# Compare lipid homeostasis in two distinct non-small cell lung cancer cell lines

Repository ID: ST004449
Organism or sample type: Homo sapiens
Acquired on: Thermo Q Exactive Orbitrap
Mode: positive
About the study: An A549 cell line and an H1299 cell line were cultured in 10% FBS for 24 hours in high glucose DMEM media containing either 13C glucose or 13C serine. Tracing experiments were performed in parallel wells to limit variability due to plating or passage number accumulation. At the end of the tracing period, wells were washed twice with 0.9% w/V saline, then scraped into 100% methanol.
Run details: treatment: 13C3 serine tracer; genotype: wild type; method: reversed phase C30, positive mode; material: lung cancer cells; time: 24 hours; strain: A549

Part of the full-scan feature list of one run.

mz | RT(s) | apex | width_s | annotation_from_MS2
904.8320 | 1446 | 1.0e7 | 8 |
881.7567 | 1447 | 1.5e6 | 7 |
918.8477 | 1447 | 1.1e6 | 8 |
850.7856 | 1451 | 3.0e7 | 8 |
878.8151 | 1451 | 1.5e7 | 9 |
855.7410 | 1451 | 1.5e6 | 9 |
892.8317 | 1452 | 1.3e6 | 9 |
981.8631 | 1452 | 9.8e5 | 36 |
980.8625 | 1452 | 9.5e5 | 7 |
952.8333 | 1453 | 2.1e6 | 7 | C61H106O6 [M+NH4]+
1024.8665 | 1453 | 1.4e6 | 14 |
824.7700 | 1454 | 1.7e7 | 6 |
852.7967 | 1454 | 9.8e6 | 9 |
784.6367 | 1454 | 2.7e6 | 9 |
812.6686 | 1454 | 1.4e6 | 7 |
866.8147 | 1455 | 9.7e5 | 15 |
838.7856 | 1455 | 9.4e5 | 7 |
948.7543 | 1456 | 1.0e6 | 8 |
1026.8799 | 1461 | 2.7e6 | 12 |
762.6700 | 1461 | 1.6e6 | 68 |
972.8357 | 1461 | 9.9e6 | 8 |
998.8515 | 1461 | 7.3e6 | 8 |
928.8326 | 1461 | 2.6e6 | 8 |
749.6862 | 1461 | 2.3e6 | 174 |
1005.8582 | 1461 | 1.2e6 | 20 |
1025.8703 | 1461 | 1.1e6 | 15 |
714.6182 | 1466 | 1.5e6 | 6 |
890.8167 | 1467 | 1.8e6 | 9 | TG 53:2, C56H104O6 [M+NH4]+
954.8476 | 1469 | 1.5e6 | 9 |
892.8312 | 1471 | 1.3e6 | 9 |
864.8010 | 1472 | 2.6e6 | 8 | TG 51:1, C54H102O6 [M+NH4]+
762.6479 | 1472 | 1.2e6 | 5 |
734.6208 | 1473 | 5.0e6 | 7 |
540.3320 | 1473 | 2.1e6 | 419 |
928.8326 | 1473 | 1.9e6 | 7 | C59H110NO6+
506.3475 | 1473 | 1.1e6 | 413 |
406.2796 | 1474 | 6.4e6 | 665 | C20H40NO7+
369.3512 | 1474 | 3.9e6 | 15 |
371.0539 | 1474 | 3.5e6 | 53 |
354.2846 | 1474 | 2.1e6 | 610 | C17H40NO6+
389.0645 | 1474 | 1.7e6 | 60 |
838.7855 | 1474 | 1.5e6 | 8 |
710.7129 | 1474 | 1.1e6 | 58 |
718.6699 | 1474 | 9.9e5 | 13 |
574.3165 | 1474 | 9.5e5 | 201 |
762.7015 | 1478 | 1.1e6 | 81 |
980.8639 | 1478 | 9.3e5 | 16 |
788.6677 | 1480 | 1.5e6 | 9 |
760.6396 | 1481 | 3.0e6 | 8 |
930.8497 | 1483 | 1.7e6 | 20 |
904.8328 | 1488 | 1.3e7 | 7 | TG 54:2, C57H106O6 [M+NH4]+
932.8640 | 1488 | 5.9e6 | 7 |
931.8523 | 1489 | 1.2e6 | 20 |
918.8481 | 1489 | 9.8e5 | 9 |
906.8469 | 1490 | 1.1e7 | 8 |
920.8625 | 1490 | 1.2e6 | 8 |
878.8171 | 1491 | 2.9e7 | 8 | TG 52:1, C55H104O6 [M+NH4]+
883.7728 | 1491 | 1.4e6 | 8 |
892.8329 | 1491 | 1.1e6 | 15 |
880.8284 | 1495 | 1.0e7 | 11 |
748.6376 | 1495 | 1.0e6 | 7 |
852.8015 | 1497 | 1.9e7 | 7 |
881.8350 | 1497 | 5.0e6 | 8 |
894.8467 | 1497 | 9.3e5 | 9 |
1027.8826 | 1498 | 1.0e6 | 12 |
857.7572 | 1498 | 1.0e6 | 7 |
1026.8815 | 1501 | 1.5e6 | 12 |
1000.8675 | 1505 | 2.0e6 | 10 |
892.8327 | 1514 | 1.5e6 | 9 |
762.6512 | 1521 | 1.8e7 | 7 |
369.3512 | 1521 | 1.1e7 | 8 |
790.6838 | 1522 | 6.3e6 | 8 |
767.6074 | 1522 | 2.0e6 | 7 |
958.8818 | 1525 | 1.1e6 | 19 |
960.8947 | 1529 | 1.4e6 | 12 |
932.8642 | 1530 | 3.6e6 | 11 | C59H114NO6+
934.8790 | 1535 | 4.1e6 | 9 |
906.8485 | 1535 | 9.3e6 | 9 | TG 54:1, C57H108O6 [M+NH4]+
1054.9142 | 1538 | 9.8e5 | 15 |
880.8328 | 1540 | 1.1e7 | 7 | TG 52:0, C55H106O6 [M+NH4]+
908.8620 | 1541 | 4.5e6 | 8 |
762.6703 | 1550 | 1.8e6 | 208 |
369.3512 | 1572 | 1.0e7 | 7 |
838.8224 | 1572 | 1.1e6 | 7 |
790.6830 | 1572 | 1.0e6 | 8 |
960.8956 | 1573 | 4.1e6 | 7 | TG 58:2, C61H114O6 [M+NH4]+
988.9253 | 1573 | 1.0e6 | 10 |
732.6606 | 1574 | 5.0e6 | 470 |
895.6479 | 1574 | 2.0e6 | 92 |
1082.9458 | 1574 | 9.5e5 | 17 |
934.8799 | 1581 | 3.0e6 | 14 |
369.3512 | 1586 | 9.7e6 | 6 |
908.8642 | 1586 | 5.2e6 | 7 | TG 54:0, C57H110O6 [M+NH4]+
936.8911 | 1586 | 1.7e6 | 11 |
1014.9454 | 1610 | 1.2e6 | 11 |
988.9266 | 1615 | 2.8e6 | 9 | TG 60:2, C63H118O6 [M+NH4]+
697.6434 | 1625 | 1.5e6 | 422 |
939.8490 | 1625 | 1.1e6 | 415 |
962.9109 | 1629 | 2.6e6 | 18 |
990.9383 | 1629 | 1.1e6 | 23 |
